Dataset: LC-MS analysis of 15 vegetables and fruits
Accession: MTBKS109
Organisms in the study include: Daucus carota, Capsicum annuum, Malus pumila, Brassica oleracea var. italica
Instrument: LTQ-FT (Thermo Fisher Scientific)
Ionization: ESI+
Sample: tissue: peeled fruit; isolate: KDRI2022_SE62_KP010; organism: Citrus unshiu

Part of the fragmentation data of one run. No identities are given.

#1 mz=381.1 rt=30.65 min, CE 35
<peaks>
<Peak mz="110.0" intensity="14"/>
<Peak mz="156.0" intensity="70"/>
<Peak mz="262.4" intensity="7"/>
<Peak mz="273.2" intensity="12"/>
<Peak mz="292.2" intensity="8"/>
<Peak mz="318.3" intensity="8"/>
<Peak mz="320.6" intensity="14"/>
<Peak mz="323.1" intensity="8"/>
<Peak mz="327.2" intensity="9"/>
<Peak mz="334.9" intensity="28"/>
<Peak mz="336.4" intensity="11"/>
<Peak mz="342.5" intensity="10"/>
<Peak mz="344.2" intensity="32"/>
<Peak mz="345.3" intensity="14"/>
<Peak mz="353.3" intensity="8"/>
<Peak mz="359.9" intensity="11"/>
<Peak mz="362.4" intensity="99"/>
<Peak mz="363.3" intensity="100"/>
<Peak mz="364.3" intensity="9"/>
<Peak mz="371.4" intensity="12"/>
<Peak mz="372.1" intensity="29"/>
<Peak mz="374.7" intensity="10"/>
</peaks>

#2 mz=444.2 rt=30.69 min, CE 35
<peaks>
<Peak mz="213.1" intensity="3"/>
<Peak mz="217.0" intensity="2"/>
<Peak mz="223.0" intensity="3"/>
<Peak mz="230.9" intensity="27"/>
<Peak mz="240.9" intensity="2"/>
<Peak mz="249.0" intensity="3"/>
<Peak mz="259.0" intensity="3"/>
<Peak mz="273.0" intensity="3"/>
<Peak mz="276.3" intensity="10"/>
<Peak mz="276.9" intensity="100"/>
<Peak mz="290.9" intensity="2"/>
<Peak mz="312.1" intensity="2"/>
<Peak mz="326.9" intensity="7"/>
<Peak mz="344.8" intensity="13"/>
<Peak mz="363.0" intensity="59"/>
<Peak mz="372.9" intensity="7"/>
<Peak mz="380.3" intensity="10"/>
<Peak mz="380.9" intensity="89"/>
<Peak mz="387.1" intensity="2"/>
<Peak mz="390.8" intensity="2"/>
<Peak mz="408.7" intensity="11"/>
<Peak mz="426.8" intensity="24"/>
</peaks>

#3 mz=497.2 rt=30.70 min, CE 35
<peaks>
<Peak mz="148.0" intensity="16"/>
<Peak mz="160.0" intensity="100"/>
<Peak mz="172.0" intensity="7"/>
<Peak mz="184.1" intensity="7"/>
<Peak mz="190.0" intensity="17"/>
<Peak mz="191.1" intensity="72"/>
<Peak mz="202.0" intensity="15"/>
<Peak mz="214.1" intensity="11"/>
<Peak mz="226.1" intensity="9"/>
<Peak mz="238.1" intensity="9"/>
<Peak mz="256.1" intensity="12"/>
<Peak mz="268.3" intensity="6"/>
<Peak mz="274.2" intensity="8"/>
<Peak mz="322.2" intensity="6"/>
<Peak mz="353.2" intensity="14"/>
<Peak mz="418.2" intensity="13"/>
<Peak mz="435.2" intensity="96"/>
<Peak mz="436.2" intensity="21"/>
<Peak mz="448.3" intensity="9"/>
<Peak mz="454.3" intensity="20"/>
<Peak mz="466.2" intensity="6"/>
<Peak mz="479.3" intensity="18"/>
</peaks>

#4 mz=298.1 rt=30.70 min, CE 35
<peaks>
<Peak mz="136.0" intensity="3"/>
<Peak mz="144.9" intensity="2"/>
<Peak mz="162.8" intensity="6"/>
<Peak mz="252.1" intensity="2"/>
<Peak mz="279.5" intensity="2"/>
<Peak mz="280.3" intensity="40"/>
<Peak mz="280.9" intensity="100"/>
<Peak mz="288.8" intensity="2"/>
</peaks>

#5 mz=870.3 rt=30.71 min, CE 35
<peaks>
<Peak mz="463.9" intensity="65"/>
<Peak mz="484.0" intensity="17"/>
<Peak mz="533.2" intensity="11"/>
<Peak mz="605.4" intensity="23"/>
<Peak mz="625.6" intensity="45"/>
<Peak mz="653.9" intensity="10"/>
<Peak mz="654.6" intensity="12"/>
<Peak mz="667.6" intensity="10"/>
<Peak mz="671.5" intensity="13"/>
<Peak mz="696.9" intensity="52"/>
<Peak mz="706.3" intensity="12"/>
<Peak mz="707.3" intensity="13"/>
<Peak mz="724.6" intensity="36"/>
<Peak mz="746.3" intensity="9"/>
<Peak mz="756.5" intensity="11"/>
<Peak mz="765.0" intensity="21"/>
<Peak mz="778.3" intensity="12"/>
<Peak mz="809.5" intensity="35"/>
<Peak mz="834.7" intensity="30"/>
<Peak mz="846.6" intensity="47"/>
<Peak mz="852.4" intensity="100"/>
<Peak mz="858.0" intensity="32"/>
</peaks>

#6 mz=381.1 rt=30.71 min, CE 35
<peaks>
<Peak mz="109.9" intensity="8"/>
<Peak mz="148.1" intensity="3"/>
<Peak mz="156.0" intensity="23"/>
<Peak mz="170.1" intensity="5"/>
<Peak mz="232.7" intensity="4"/>
<Peak mz="234.2" intensity="3"/>
<Peak mz="276.2" intensity="3"/>
<Peak mz="279.2" intensity="3"/>
<Peak mz="307.8" intensity="4"/>
<Peak mz="308.5" intensity="4"/>
<Peak mz="329.9" intensity="4"/>
<Peak mz="334.9" intensity="11"/>
<Peak mz="337.5" intensity="4"/>
<Peak mz="344.3" intensity="16"/>
<Peak mz="345.0" intensity="4"/>
<Peak mz="362.3" intensity="100"/>
<Peak mz="363.1" intensity="45"/>
<Peak mz="364.1" intensity="6"/>
<Peak mz="371.6" intensity="11"/>
<Peak mz="372.4" intensity="12"/>
<Peak mz="374.7" intensity="8"/>
<Peak mz="375.7" intensity="3"/>
</peaks>

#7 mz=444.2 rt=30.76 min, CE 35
<peaks>
<Peak mz="126.9" intensity="3"/>
<Peak mz="213.0" intensity="2"/>
<Peak mz="230.5" intensity="5"/>
<Peak mz="231.1" intensity="15"/>
<Peak mz="241.0" intensity="4"/>
<Peak mz="249.0" intensity="4"/>
<Peak mz="259.1" intensity="3"/>
<Peak mz="273.1" intensity="4"/>
<Peak mz="276.9" intensity="100"/>
<Peak mz="294.7" intensity="2"/>
<Peak mz="312.0" intensity="3"/>
<Peak mz="327.1" intensity="5"/>
<Peak mz="344.2" intensity="5"/>
<Peak mz="344.9" intensity="9"/>
<Peak mz="363.0" intensity="55"/>
<Peak mz="373.0" intensity="5"/>
<Peak mz="381.0" intensity="98"/>
<Peak mz="390.6" intensity="5"/>
<Peak mz="408.4" intensity="2"/>
<Peak mz="409.0" intensity="9"/>
<Peak mz="426.2" intensity="4"/>
<Peak mz="426.8" intensity="16"/>
</peaks>

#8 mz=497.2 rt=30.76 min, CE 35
<peaks>
<Peak mz="148.0" intensity="11"/>
<Peak mz="160.0" intensity="82"/>
<Peak mz="172.0" intensity="12"/>
<Peak mz="184.1" intensity="11"/>
<Peak mz="190.0" intensity="19"/>
<Peak mz="191.1" intensity="63"/>
<Peak mz="202.1" intensity="11"/>
<Peak mz="214.1" intensity="17"/>
<Peak mz="226.1" intensity="8"/>
<Peak mz="238.2" intensity="12"/>
<Peak mz="256.1" intensity="18"/>
<Peak mz="268.0" intensity="9"/>
<Peak mz="286.2" intensity="6"/>
<Peak mz="353.2" intensity="20"/>
<Peak mz="404.3" intensity="7"/>
<Peak mz="418.1" intensity="17"/>
<Peak mz="435.2" intensity="100"/>
<Peak mz="436.3" intensity="25"/>
<Peak mz="448.3" intensity="8"/>
<Peak mz="454.2" intensity="14"/>
<Peak mz="466.3" intensity="7"/>
<Peak mz="479.3" intensity="13"/>
</peaks>

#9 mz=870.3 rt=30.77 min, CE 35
<peaks>
<Peak mz="416.1" intensity="12"/>
<Peak mz="448.5" intensity="23"/>
<Peak mz="488.3" intensity="25"/>
<Peak mz="511.2" intensity="10"/>
<Peak mz="544.3" intensity="39"/>
<Peak mz="551.5" intensity="39"/>
<Peak mz="560.8" intensity="14"/>
<Peak mz="572.3" intensity="45"/>
<Peak mz="579.1" intensity="17"/>
<Peak mz="590.9" intensity="27"/>
<Peak mz="594.5" intensity="62"/>
<Peak mz="596.3" intensity="14"/>
<Peak mz="638.3" intensity="41"/>
<Peak mz="650.3" intensity="13"/>
<Peak mz="689.2" intensity="14"/>
<Peak mz="724.3" intensity="32"/>
<Peak mz="776.4" intensity="54"/>
<Peak mz="782.7" intensity="100"/>
<Peak mz="787.6" intensity="36"/>
<Peak mz="820.8" intensity="78"/>
<Peak mz="852.3" intensity="44"/>
</peaks>

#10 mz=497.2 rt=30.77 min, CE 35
<peaks>
<Peak mz="148.0" intensity="12"/>
<Peak mz="160.0" intensity="93"/>
<Peak mz="161.1" intensity="17"/>
<Peak mz="172.0" intensity="16"/>
<Peak mz="184.1" intensity="10"/>
<Peak mz="190.0" intensity="25"/>
<Peak mz="191.0" intensity="76"/>
<Peak mz="192.1" intensity="15"/>
<Peak mz="202.1" intensity="11"/>
<Peak mz="214.1" intensity="18"/>
<Peak mz="226.1" intensity="10"/>
<Peak mz="238.1" intensity="14"/>
<Peak mz="256.1" intensity="15"/>
<Peak mz="353.2" intensity="15"/>
<Peak mz="418.2" intensity="15"/>
<Peak mz="435.2" intensity="100"/>
<Peak mz="436.3" intensity="79"/>
<Peak mz="437.2" intensity="16"/>
<Peak mz="454.2" intensity="16"/>
<Peak mz="455.3" intensity="8"/>
<Peak mz="479.3" intensity="14"/>
<Peak mz="480.3" intensity="10"/>
</peaks>

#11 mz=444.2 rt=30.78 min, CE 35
<peaks>
<Peak mz="196.9" intensity="12"/>
<Peak mz="242.1" intensity="13"/>
<Peak mz="260.3" intensity="13"/>
<Peak mz="261.1" intensity="11"/>
<Peak mz="276.9" intensity="26"/>
<Peak mz="277.9" intensity="87"/>
<Peak mz="317.1" intensity="34"/>
<Peak mz="326.1" intensity="43"/>
<Peak mz="328.0" intensity="16"/>
<Peak mz="329.9" intensity="11"/>
<Peak mz="332.1" intensity="11"/>
<Peak mz="345.4" intensity="20"/>
<Peak mz="346.3" intensity="12"/>
<Peak mz="364.1" intensity="63"/>
<Peak mz="380.4" intensity="12"/>
<Peak mz="381.1" intensity="28"/>
<Peak mz="381.9" intensity="100"/>
<Peak mz="386.9" intensity="14"/>
<Peak mz="409.5" intensity="17"/>
<Peak mz="426.8" intensity="35"/>
<Peak mz="427.5" intensity="61"/>
<Peak mz="435.6" intensity="29"/>
</peaks>

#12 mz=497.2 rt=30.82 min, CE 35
<peaks>
<Peak mz="147.9" intensity="12"/>
<Peak mz="160.0" intensity="80"/>
<Peak mz="172.0" intensity="12"/>
<Peak mz="184.1" intensity="12"/>
<Peak mz="190.0" intensity="27"/>
<Peak mz="191.0" intensity="59"/>
<Peak mz="201.9" intensity="13"/>
<Peak mz="214.0" intensity="21"/>
<Peak mz="226.2" intensity="10"/>
<Peak mz="238.2" intensity="8"/>
<Peak mz="256.1" intensity="18"/>
<Peak mz="268.0" intensity="8"/>
<Peak mz="286.1" intensity="8"/>
<Peak mz="353.1" intensity="15"/>
<Peak mz="418.2" intensity="20"/>
<Peak mz="435.2" intensity="100"/>
<Peak mz="436.3" intensity="26"/>
<Peak mz="437.3" intensity="7"/>
<Peak mz="448.2" intensity="9"/>
<Peak mz="454.2" intensity="13"/>
<Peak mz="466.3" intensity="8"/>
<Peak mz="479.3" intensity="17"/>
</peaks>

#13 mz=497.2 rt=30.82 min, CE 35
<peaks>
<Peak mz="159.9" intensity="67"/>
<Peak mz="160.9" intensity="23"/>
<Peak mz="172.1" intensity="11"/>
<Peak mz="190.0" intensity="20"/>
<Peak mz="191.1" intensity="63"/>
<Peak mz="192.1" intensity="22"/>
<Peak mz="202.1" intensity="11"/>
<Peak mz="214.1" intensity="14"/>
<Peak mz="215.1" intensity="11"/>
<Peak mz="238.0" intensity="11"/>
<Peak mz="256.0" intensity="11"/>
<Peak mz="257.1" intensity="10"/>
<Peak mz="353.2" intensity="10"/>
<Peak mz="354.2" intensity="10"/>
<Peak mz="418.2" intensity="12"/>
<Peak mz="419.2" intensity="19"/>
<Peak mz="435.3" intensity="56"/>
<Peak mz="436.2" intensity="100"/>
<Peak mz="437.3" intensity="21"/>
<Peak mz="455.3" intensity="13"/>
<Peak mz="479.3" intensity="11"/>
<Peak mz="480.4" intensity="12"/>
</peaks>

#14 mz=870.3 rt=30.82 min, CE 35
<peaks>
<Peak mz="262.4" intensity="21"/>
<Peak mz="342.1" intensity="22"/>
<Peak mz="357.5" intensity="50"/>
<Peak mz="368.0" intensity="9"/>
<Peak mz="391.6" intensity="45"/>
<Peak mz="480.0" intensity="32"/>
<Peak mz="490.6" intensity="35"/>
<Peak mz="510.4" intensity="47"/>
<Peak mz="606.0" intensity="47"/>
<Peak mz="631.6" intensity="18"/>
<Peak mz="656.4" intensity="48"/>
<Peak mz="681.3" intensity="81"/>
<Peak mz="684.7" intensity="43"/>
<Peak mz="708.1" intensity="50"/>
<Peak mz="724.2" intensity="12"/>
<Peak mz="765.5" intensity="17"/>
<Peak mz="787.5" intensity="54"/>
<Peak mz="803.3" intensity="60"/>
<Peak mz="851.1" intensity="24"/>
<Peak mz="852.5" intensity="45"/>
<Peak mz="853.3" intensity="17"/>
<Peak mz="854.1" intensity="100"/>
</peaks>

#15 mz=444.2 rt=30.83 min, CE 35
<peaks>
<Peak mz="197.1" intensity="13"/>
<Peak mz="231.1" intensity="18"/>
<Peak mz="260.2" intensity="13"/>
<Peak mz="276.9" intensity="40"/>
<Peak mz="278.0" intensity="64"/>
<Peak mz="298.0" intensity="14"/>
<Peak mz="313.2" intensity="28"/>
<Peak mz="316.6" intensity="14"/>
<Peak mz="317.3" intensity="27"/>
<Peak mz="326.1" intensity="87"/>
<Peak mz="329.9" intensity="14"/>
<Peak mz="332.1" intensity="20"/>
<Peak mz="344.8" intensity="27"/>
<Peak mz="345.9" intensity="24"/>
<Peak mz="349.2" intensity="14"/>
<Peak mz="363.0" intensity="26"/>
<Peak mz="364.2" intensity="43"/>
<Peak mz="379.1" intensity="15"/>
<Peak mz="381.3" intensity="19"/>
<Peak mz="382.0" intensity="100"/>
<Peak mz="427.3" intensity="92"/>
<Peak mz="436.2" intensity="64"/>
</peaks>

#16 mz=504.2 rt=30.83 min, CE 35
<peaks>
<Peak mz="203.1" intensity="26"/>
<Peak mz="221.1" intensity="66"/>
<Peak mz="286.2" intensity="12"/>
<Peak mz="309.2" intensity="4"/>
<Peak mz="324.4" intensity="4"/>
<Peak mz="339.5" intensity="3"/>
<Peak mz="341.1" intensity="5"/>
<Peak mz="342.1" intensity="6"/>
<Peak mz="357.2" intensity="7"/>
<Peak mz="371.3" intensity="3"/>
<Peak mz="372.3" intensity="5"/>
<Peak mz="383.0" intensity="100"/>
<Peak mz="385.2" intensity="41"/>
<Peak mz="415.1" intensity="4"/>
<Peak mz="449.2" intensity="3"/>
<Peak mz="457.4" intensity="10"/>
<Peak mz="466.2" intensity="8"/>
<Peak mz="468.3" intensity="4"/>
<Peak mz="485.3" intensity="7"/>
<Peak mz="486.3" intensity="32"/>
<Peak mz="492.4" intensity="3"/>
<Peak mz="495.5" intensity="7"/>
</peaks>

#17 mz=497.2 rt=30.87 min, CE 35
<peaks>
<Peak mz="148.0" intensity="13"/>
<Peak mz="160.0" intensity="100"/>
<Peak mz="161.1" intensity="30"/>
<Peak mz="172.0" intensity="20"/>
<Peak mz="183.9" intensity="14"/>
<Peak mz="190.0" intensity="33"/>
<Peak mz="191.0" intensity="71"/>
<Peak mz="192.0" intensity="15"/>
<Peak mz="202.1" intensity="16"/>
<Peak mz="214.0" intensity="23"/>
<Peak mz="226.0" intensity="12"/>
<Peak mz="238.1" intensity="13"/>
<Peak mz="256.0" intensity="20"/>
<Peak mz="257.0" intensity="11"/>
<Peak mz="353.2" intensity="18"/>
<Peak mz="418.1" intensity="20"/>
<Peak mz="419.3" intensity="11"/>
<Peak mz="435.2" intensity="99"/>
<Peak mz="436.2" intensity="94"/>
<Peak mz="437.2" intensity="23"/>
<Peak mz="454.3" intensity="14"/>
<Peak mz="479.3" intensity="15"/>
</peaks>

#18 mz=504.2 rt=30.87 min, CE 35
<peaks>
<Peak mz="165.1" intensity="3"/>
<Peak mz="174.9" intensity="2"/>
<Peak mz="203.1" intensity="19"/>
<Peak mz="221.1" intensity="58"/>
<Peak mz="286.1" intensity="9"/>
<Peak mz="309.1" intensity="3"/>
<Peak mz="341.2" intensity="3"/>
<Peak mz="342.3" intensity="5"/>
<Peak mz="356.6" intensity="3"/>
<Peak mz="371.3" intensity="4"/>
<Peak mz="383.0" intensity="100"/>
<Peak mz="385.1" intensity="43"/>
<Peak mz="414.2" intensity="2"/>
<Peak mz="451.1" intensity="2"/>
<Peak mz="456.9" intensity="8"/>
<Peak mz="457.8" intensity="2"/>
<Peak mz="459.8" intensity="3"/>
<Peak mz="466.0" intensity="9"/>
<Peak mz="484.6" intensity="6"/>
<Peak mz="485.6" intensity="3"/>
<Peak mz="486.4" intensity="13"/>
<Peak mz="495.0" intensity="5"/>
</peaks>

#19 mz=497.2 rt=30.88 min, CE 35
<peaks>
<Peak mz="159.9" intensity="75"/>
<Peak mz="161.0" intensity="45"/>
<Peak mz="162.0" intensity="12"/>
<Peak mz="171.9" intensity="12"/>
<Peak mz="190.0" intensity="20"/>
<Peak mz="191.1" intensity="57"/>
<Peak mz="192.0" intensity="35"/>
<Peak mz="214.0" intensity="12"/>
<Peak mz="215.1" intensity="14"/>
<Peak mz="256.1" intensity="13"/>
<Peak mz="257.1" intensity="14"/>
<Peak mz="353.4" intensity="10"/>
<Peak mz="354.3" intensity="13"/>
<Peak mz="419.3" intensity="11"/>
<Peak mz="420.2" intensity="13"/>
<Peak mz="435.4" intensity="16"/>
<Peak mz="436.3" intensity="92"/>
<Peak mz="437.2" intensity="100"/>
<Peak mz="438.3" intensity="20"/>
<Peak mz="455.3" intensity="15"/>
<Peak mz="480.3" intensity="13"/>
<Peak mz="481.3" intensity="12"/>
</peaks>

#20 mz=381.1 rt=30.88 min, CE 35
<peaks>
<Peak mz="156.0" intensity="5"/>
<Peak mz="170.0" intensity="4"/>
<Peak mz="249.1" intensity="4"/>
<Peak mz="272.9" intensity="7"/>
<Peak mz="287.2" intensity="4"/>
<Peak mz="296.3" intensity="5"/>
<Peak mz="308.2" intensity="9"/>
<Peak mz="310.3" intensity="5"/>
<Peak mz="313.1" intensity="4"/>
<Peak mz="314.5" intensity="11"/>
<Peak mz="320.2" intensity="6"/>
<Peak mz="324.3" intensity="8"/>
<Peak mz="335.1" intensity="21"/>
<Peak mz="344.2" intensity="13"/>
<Peak mz="345.1" intensity="6"/>
<Peak mz="353.4" intensity="7"/>
<Peak mz="357.6" intensity="5"/>
<Peak mz="362.4" intensity="100"/>
<Peak mz="363.3" intensity="73"/>
<Peak mz="364.3" intensity="10"/>
<Peak mz="366.3" intensity="5"/>
<Peak mz="371.9" intensity="50"/>
</peaks>

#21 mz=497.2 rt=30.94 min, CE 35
<peaks>
<Peak mz="147.9" intensity="10"/>
<Peak mz="159.9" intensity="56"/>
<Peak mz="161.0" intensity="39"/>
<Peak mz="162.0" intensity="10"/>
<Peak mz="172.0" intensity="11"/>
<Peak mz="190.2" intensity="17"/>
<Peak mz="191.1" intensity="38"/>
<Peak mz="192.0" intensity="26"/>
<Peak mz="202.0" intensity="11"/>
<Peak mz="215.1" intensity="10"/>
<Peak mz="256.0" intensity="11"/>
<Peak mz="355.3" intensity="10"/>
<Peak mz="419.2" intensity="12"/>
<Peak mz="420.1" intensity="14"/>
<Peak mz="435.2" intensity="11"/>
<Peak mz="436.2" intensity="56"/>
<Peak mz="437.2" intensity="100"/>
<Peak mz="438.3" intensity="18"/>
<Peak mz="455.2" intensity="10"/>
<Peak mz="456.3" intensity="10"/>
<Peak mz="480.3" intensity="10"/>
<Peak mz="481.3" intensity="15"/>
</peaks>

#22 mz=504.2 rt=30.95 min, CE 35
<peaks>
<Peak mz="161.0" intensity="2"/>
<Peak mz="165.1" intensity="5"/>
<Peak mz="175.1" intensity="2"/>
<Peak mz="187.1" intensity="3"/>
<Peak mz="203.1" intensity="31"/>
<Peak mz="221.1" intensity="83"/>
<Peak mz="286.1" intensity="21"/>
<Peak mz="290.8" intensity="2"/>
<Peak mz="309.3" intensity="4"/>
<Peak mz="342.2" intensity="6"/>
<Peak mz="357.0" intensity="4"/>
<Peak mz="382.5" intensity="16"/>
<Peak mz="383.1" intensity="100"/>
<Peak mz="385.1" intensity="58"/>
<Peak mz="415.4" intensity="3"/>
<Peak mz="456.6" intensity="8"/>
<Peak mz="457.4" intensity="2"/>
<Peak mz="465.9" intensity="13"/>
<Peak mz="484.9" intensity="7"/>
<Peak mz="485.8" intensity="2"/>
<Peak mz="486.4" intensity="14"/>
<Peak mz="494.7" intensity="3"/>
</peaks>

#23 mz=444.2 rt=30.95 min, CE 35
<peaks>
<Peak mz="217.1" intensity="10"/>
<Peak mz="230.8" intensity="11"/>
<Peak mz="231.9" intensity="21"/>
<Peak mz="260.3" intensity="8"/>
<Peak mz="277.0" intensity="47"/>
<Peak mz="278.0" intensity="73"/>
<Peak mz="314.1" intensity="7"/>
<Peak mz="317.0" intensity="8"/>
<Peak mz="326.2" intensity="82"/>
<Peak mz="328.2" intensity="10"/>
<Peak mz="332.2" intensity="9"/>
<Peak mz="345.4" intensity="15"/>
<Peak mz="363.1" intensity="16"/>
<Peak mz="364.1" intensity="62"/>
<Peak mz="380.9" intensity="31"/>
<Peak mz="381.9" intensity="100"/>
<Peak mz="409.2" intensity="9"/>
<Peak mz="409.9" intensity="15"/>
<Peak mz="425.1" intensity="8"/>
<Peak mz="427.4" intensity="49"/>
<Peak mz="428.1" intensity="16"/>
<Peak mz="436.4" intensity="14"/>
</peaks>

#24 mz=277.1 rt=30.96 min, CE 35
<peaks>
<Peak mz="127.0" intensity="4"/>
<Peak mz="166.1" intensity="5"/>
<Peak mz="171.0" intensity="4"/>
<Peak mz="186.5" intensity="4"/>
<Peak mz="189.0" intensity="6"/>
<Peak mz="198.9" intensity="5"/>
<Peak mz="203.0" intensity="5"/>
<Peak mz="209.0" intensity="5"/>
<Peak mz="216.9" intensity="7"/>
<Peak mz="230.5" intensity="5"/>
<Peak mz="231.1" intensity="19"/>
<Peak mz="232.1" intensity="4"/>
<Peak mz="233.1" intensity="6"/>
<Peak mz="234.0" intensity="4"/>
<Peak mz="235.1" intensity="100"/>
<Peak mz="249.2" intensity="14"/>
<Peak mz="258.0" intensity="4"/>
<Peak mz="259.1" intensity="52"/>
<Peak mz="260.1" intensity="5"/>
<Peak mz="265.1" intensity="8"/>
<Peak mz="268.0" intensity="13"/>
<Peak mz="268.7" intensity="4"/>
</peaks>

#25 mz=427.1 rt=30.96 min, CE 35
<peaks>
<Peak mz="231.1" intensity="12"/>
<Peak mz="264.2" intensity="14"/>
<Peak mz="277.0" intensity="11"/>
<Peak mz="280.2" intensity="16"/>
<Peak mz="288.2" intensity="11"/>
<Peak mz="297.3" intensity="17"/>
<Peak mz="306.9" intensity="16"/>
<Peak mz="313.1" intensity="16"/>
<Peak mz="319.1" intensity="9"/>
<Peak mz="367.2" intensity="13"/>
<Peak mz="371.0" intensity="10"/>
<Peak mz="381.0" intensity="10"/>
<Peak mz="382.4" intensity="18"/>
<Peak mz="389.3" intensity="15"/>
<Peak mz="391.4" intensity="18"/>
<Peak mz="392.1" intensity="10"/>
<Peak mz="400.2" intensity="12"/>
<Peak mz="403.6" intensity="9"/>
<Peak mz="406.3" intensity="17"/>
<Peak mz="409.1" intensity="100"/>
<Peak mz="417.7" intensity="37"/>
<Peak mz="418.5" intensity="27"/>
</peaks>

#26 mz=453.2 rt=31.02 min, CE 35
<peaks>
<Peak mz="144.0" intensity="5"/>
<Peak mz="148.0" intensity="17"/>
<Peak mz="160.0" intensity="100"/>
<Peak mz="172.1" intensity="21"/>
<Peak mz="184.0" intensity="20"/>
<Peak mz="190.0" intensity="34"/>
<Peak mz="191.1" intensity="66"/>
<Peak mz="202.1" intensity="18"/>
<Peak mz="214.1" intensity="16"/>
<Peak mz="226.1" intensity="10"/>
<Peak mz="238.0" intensity="18"/>
<Peak mz="256.1" intensity="21"/>
<Peak mz="268.2" intensity="11"/>
<Peak mz="286.2" intensity="5"/>
<Peak mz="353.1" intensity="16"/>
<Peak mz="374.2" intensity="17"/>
<Peak mz="386.3" intensity="20"/>
<Peak mz="392.2" intensity="43"/>
<Peak mz="404.2" intensity="17"/>
<Peak mz="410.3" intensity="12"/>
<Peak mz="422.3" intensity="15"/>
<Peak mz="435.3" intensity="6"/>
</peaks>

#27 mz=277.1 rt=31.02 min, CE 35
<peaks>
<Peak mz="126.9" intensity="7"/>
<Peak mz="151.1" intensity="4"/>
<Peak mz="170.9" intensity="3"/>
<Peak mz="186.9" intensity="6"/>
<Peak mz="189.0" intensity="4"/>
<Peak mz="190.9" intensity="6"/>
<Peak mz="196.1" intensity="5"/>
<Peak mz="199.0" intensity="7"/>
<Peak mz="202.9" intensity="5"/>
<Peak mz="216.9" intensity="7"/>
<Peak mz="231.0" intensity="37"/>
<Peak mz="232.0" intensity="4"/>
<Peak mz="232.9" intensity="6"/>
<Peak mz="235.2" intensity="100"/>
<Peak mz="241.1" intensity="6"/>
<Peak mz="246.8" intensity="7"/>
<Peak mz="249.1" intensity="22"/>
<Peak mz="253.9" intensity="3"/>
<Peak mz="259.1" intensity="58"/>
<Peak mz="260.1" intensity="4"/>
<Peak mz="263.6" intensity="3"/>
<Peak mz="268.4" intensity="10"/>
</peaks>

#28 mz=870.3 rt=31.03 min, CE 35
<peaks>
<Peak mz="428.4" intensity="16"/>
<Peak mz="523.1" intensity="15"/>
<Peak mz="540.4" intensity="19"/>
<Peak mz="541.3" intensity="29"/>
<Peak mz="618.8" intensity="25"/>
<Peak mz="627.4" intensity="23"/>
<Peak mz="647.6" intensity="16"/>
<Peak mz="684.6" intensity="13"/>
<Peak mz="685.6" intensity="16"/>
<Peak mz="694.1" intensity="16"/>
<Peak mz="721.5" intensity="22"/>
<Peak mz="729.9" intensity="14"/>
<Peak mz="734.1" intensity="21"/>
<Peak mz="757.3" intensity="100"/>
<Peak mz="758.1" intensity="20"/>
<Peak mz="805.7" intensity="50"/>
<Peak mz="811.3" intensity="19"/>
<Peak mz="816.1" intensity="21"/>
<Peak mz="822.1" intensity="44"/>
<Peak mz="838.7" intensity="53"/>
<Peak mz="853.6" intensity="16"/>
<Peak mz="854.6" intensity="12"/>
</peaks>

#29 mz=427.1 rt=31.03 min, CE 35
<peaks>
<Peak mz="158.8" intensity="15"/>
<Peak mz="195.8" intensity="15"/>
<Peak mz="239.5" intensity="15"/>
<Peak mz="264.2" intensity="43"/>
<Peak mz="265.3" intensity="57"/>
<Peak mz="277.2" intensity="26"/>
<Peak mz="295.1" intensity="49"/>
<Peak mz="298.1" intensity="14"/>
<Peak mz="307.0" intensity="16"/>
<Peak mz="319.1" intensity="25"/>
<Peak mz="336.9" intensity="17"/>
<Peak mz="361.4" intensity="19"/>
<Peak mz="367.0" intensity="20"/>
<Peak mz="381.1" intensity="16"/>
<Peak mz="389.4" intensity="34"/>
<Peak mz="391.1" intensity="20"/>
<Peak mz="399.1" intensity="34"/>
<Peak mz="408.0" intensity="20"/>
<Peak mz="409.1" intensity="100"/>
<Peak mz="415.8" intensity="13"/>
<Peak mz="417.5" intensity="61"/>
<Peak mz="418.2" intensity="16"/>
</peaks>

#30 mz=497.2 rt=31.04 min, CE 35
<peaks>
<Peak mz="148.0" intensity="10"/>
<Peak mz="160.0" intensity="71"/>
<Peak mz="161.0" intensity="46"/>
<Peak mz="173.0" intensity="10"/>
<Peak mz="183.9" intensity="11"/>
<Peak mz="185.1" intensity="11"/>
<Peak mz="190.0" intensity="16"/>
<Peak mz="191.0" intensity="59"/>
<Peak mz="192.0" intensity="42"/>
<Peak mz="214.1" intensity="12"/>
<Peak mz="215.1" intensity="13"/>
<Peak mz="257.1" intensity="14"/>
<Peak mz="354.2" intensity="12"/>
<Peak mz="419.2" intensity="15"/>
<Peak mz="435.4" intensity="12"/>
<Peak mz="436.3" intensity="100"/>
<Peak mz="437.2" intensity="82"/>
<Peak mz="438.2" intensity="20"/>
<Peak mz="455.2" intensity="11"/>
<Peak mz="456.3" intensity="10"/>
<Peak mz="480.3" intensity="17"/>
<Peak mz="481.3" intensity="11"/>
</peaks>
